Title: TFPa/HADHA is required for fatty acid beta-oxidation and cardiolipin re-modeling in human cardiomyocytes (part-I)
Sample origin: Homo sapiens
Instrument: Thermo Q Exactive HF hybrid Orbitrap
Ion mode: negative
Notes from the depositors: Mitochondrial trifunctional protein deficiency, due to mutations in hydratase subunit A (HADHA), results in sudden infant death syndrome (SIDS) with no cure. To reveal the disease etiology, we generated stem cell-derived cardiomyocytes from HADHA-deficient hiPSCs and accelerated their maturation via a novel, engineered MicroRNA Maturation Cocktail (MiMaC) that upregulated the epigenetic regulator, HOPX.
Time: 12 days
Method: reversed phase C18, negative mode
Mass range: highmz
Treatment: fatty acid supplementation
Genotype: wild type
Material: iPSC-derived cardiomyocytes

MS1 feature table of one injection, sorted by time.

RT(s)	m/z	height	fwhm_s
589	1480.0293	3.7e4	7
589	1506.0424	1.7e4	7
604	1408.0275	2.2e4	5
604	1409.0318	1.7e4	5
622	1214.0364	3.2e4	4
640	1240.0502	1.8e4	4
641	1675.2207	2.6e4	8
645	1216.0516	5.5e4	4
655	1554.2274	2.5e4	4
656	1555.2311	3.0e4	4
665	1218.0671	3.0e4	4
666	1219.0703	2.5e4	4
666	1743.2838	1.9e4	8
667	1744.2866	1.9e4	7
685	1206.8914	2.7e4	14
685	1225.9168	2.3e4	48
686	1337.9986	2.0e4	13
686	1222.9136	7.6e4	48
686	1224.9162	5.1e4	13
686	1248.9356	4.0e4	11
686	1294.9521	2.2e4	33
686	1336.9993	1.9e4	33
695	1342.1815	1.7e4	4
706	1388.2234	1.9e4	7
708	1223.9972	2.2e4	3
709	1446.1813	2.1e4	3
709	1472.1966	1.7e4	3
711	1468.1653	2.5e4	2
711	1494.1813	2.2e4	3
714	1411.2498	2.4e4	3
714	1410.2461	2.4e4	3
714	1412.2592	3.8e4	2
714	1300.0039	3.5e4	2
714	1546.2081	1.9e4	2
714	1310.0333	2.0e4	2
718	1470.1807	1.1e5	2
718	1456.2873	3.8e4	3
718	1252.9038	3.1e4	15
718	1442.2751	2.9e4	3
718	1297.9510	2.8e4	7
718	1481.1467	1.8e4	2
718	1221.9820	6.1e4	2
718	1496.2014	5.9e4	2
718	1433.2476	1.7e4	2
720	1523.2057	2.1e4	4
720	1548.2281	2.4e4	2
721	1459.3034	2.1e4	3
721	1319.0169	1.7e4	2
722	1259.8935	3.2e4	9
722	1253.8993	3.4e4	16
722	1517.6458	2.5e4	11
722	1371.9473	1.8e4	13
723	1297.9867	8.2e4	2
723	1300.9929	2.7e4	2
723	1503.6301	1.9e4	13
723	1326.0154	1.7e4	2
723	1222.0893	3.6e4	2
723	1236.1057	8.6e4	2
723	1299.9925	5.9e4	2
723	1498.2168	3.6e4	2
723	1212.0632	3.3e4	2
723	1591.2458	1.9e4	2
723	1325.0138	1.9e4	1
723	1472.1989	3.6e4	2
723	1266.0310	2.2e4	2
724	1282.8771	4.2e4	14
724	1258.8918	3.0e4	9
724	1254.9026	2.3e4	14
724	1372.9453	2.0e4	15
724	1565.2283	1.8e4	1
724	1216.8549	1.7e4	20
725	1609.2533	2.4e4	2
725	1516.6419	2.3e4	13
725	1611.2560	2.0e4	2
725	1310.9177	1.7e4	8
726	1258.1282	9.0e4	2
727	1284.0804	2.6e4	7
727	1594.2687	2.3e4	2
727	1302.1528	2.8e4	2
728	1303.1564	2.4e4	2
728	1544.6737	4.0e4	9
728	1244.8684	3.9e4	6
728	1612.2751	3.5e4	3
728	1560.6953	3.3e4	8
728	1307.8999	3.2e4	9
728	1265.9191	3.0e4	5
728	1287.9124	3.0e4	18
728	1416.1477	2.9e4	17
728	1531.6607	2.7e4	7
728	1418.1490	2.6e4	11
728	1267.9239	2.6e4	8
728	1268.8873	2.3e4	6
728	1496.1379	2.0e4	4
728	1396.9615	1.8e4	13
728	1355.9856	1.7e4	5
728	1593.2706	1.7e4	2
728	1518.6485	1.7e4	6
728	1544.2422	3.5e4	13
728	1210.9210	2.7e4	11
728	1341.0075	2.6e4	4
728	1353.1273	2.3e4	2
728	1505.1980	1.9e4	1
728	1313.9361	1.9e4	4
728	1266.8529	1.7e4	3
729	1308.1550	6.6e4	2
729	1357.1233	3.9e4	17
729	1312.9378	2.4e4	12
729	1588.2778	2.1e4	2
729	1398.0332	2.0e4	6
729	1318.0145	5.6e4	11
729	1339.9988	5.4e4	11
729	1545.6770	4.9e4	6
729	1558.6891	4.7e4	10
729	1303.0594	3.0e4	14
729	1269.8905	2.8e4	5
729	1293.9417	2.2e4	9
729	1210.2435	2.1e4	5
729	1268.9044	2.0e4	2
729	1424.1197	2.0e4	12
729	1530.6581	1.9e4	10
729	1557.1301	1.9e4	4
729	1505.1593	1.8e4	2
729	1373.9714	1.8e4	6
729	1357.9640	1.8e4	6
729	1330.9352	1.7e4	10
729	1422.0491	1.7e4	2
729	1352.1270	1.8e4	4
730	1362.1597	3.0e4	1
730	1354.9906	2.2e4	4
730	1376.9783	1.8e4	9
730	1463.1612	1.8e4	2
730	1395.1807	1.7e4	1
730	1470.0720	1.7e4	2
731	1338.9969	9.5e4	13
731	1316.0141	7.7e4	14
731	1478.1242	7.7e4	15
731	1251.9481	7.4e4	14
731	1559.6926	5.4e4	8
731	1308.9710	5.4e4	8
731	1241.8684	4.6e4	7
731	1379.9980	4.6e4	19
731	1307.9688	3.6e4	8
731	1302.0582	3.4e4	16
731	1321.9676	3.3e4	14
731	1266.9235	3.2e4	6
731	1546.6808	3.1e4	6
731	1563.2040	3.0e4	14
731	1310.9388	2.8e4	2
731	1234.9865	2.5e4	14
731	1241.0433	2.2e4	2
731	1252.2893	2.1e4	7
731	1245.8675	2.1e4	6
731	1383.0016	2.1e4	10
731	1265.8509	1.9e4	4
731	1495.1253	1.9e4	13
731	1574.7102	1.9e4	7
731	1556.1263	1.9e4	13
731	1270.8896	1.8e4	5
731	1455.1398	1.7e4	10
731	1601.1746	1.7e4	4
731	1412.1881	1.7e4	5
731	1285.9146	7.8e4	10
731	1375.1464	5.0e4	5
731	1309.8987	2.2e4	6
731	1227.9448	2.1e4	9
731	1506.1748	1.7e4	6
731	1504.1422	1.7e4	5
731	1233.9844	3.1e4	14
732	1370.2116	5.4e4	1
732	1278.9250	2.1e4	11
732	1346.1737	2.9e4	2
732	1356.2006	3.5e4	3
733	1405.0783	1.1e5	16
733	1317.0163	9.6e4	13
733	1519.1666	9.0e4	14
733	1522.1760	7.7e4	16
733	1600.7347	7.4e4	7
733	1238.0370	7.3e4	14
733	1390.0493	6.8e4	15
733	1479.1286	6.4e4	15
733	1231.9855	6.1e4	14
733	1588.7263	5.9e4	6
733	1398.1663	5.5e4	20
733	1545.2462	5.1e4	13
733	1285.0838	4.3e4	11
733	1319.9723	4.1e4	14
733	1466.0548	3.9e4	9
733	1333.0944	3.9e4	14
733	1720.3561	3.7e4	6
733	1703.3341	3.7e4	17
733	1309.9659	3.5e4	11
733	1539.1887	3.4e4	5
733	1596.4767	3.2e4	1
733	1568.4475	3.1e4	1
733	1562.1999	3.1e4	8
733	1570.3156	3.0e4	10
733	1438.1202	3.0e4	13
733	1572.7034	2.9e4	9
733	1537.1814	2.9e4	13
733	1322.9677	2.8e4	4
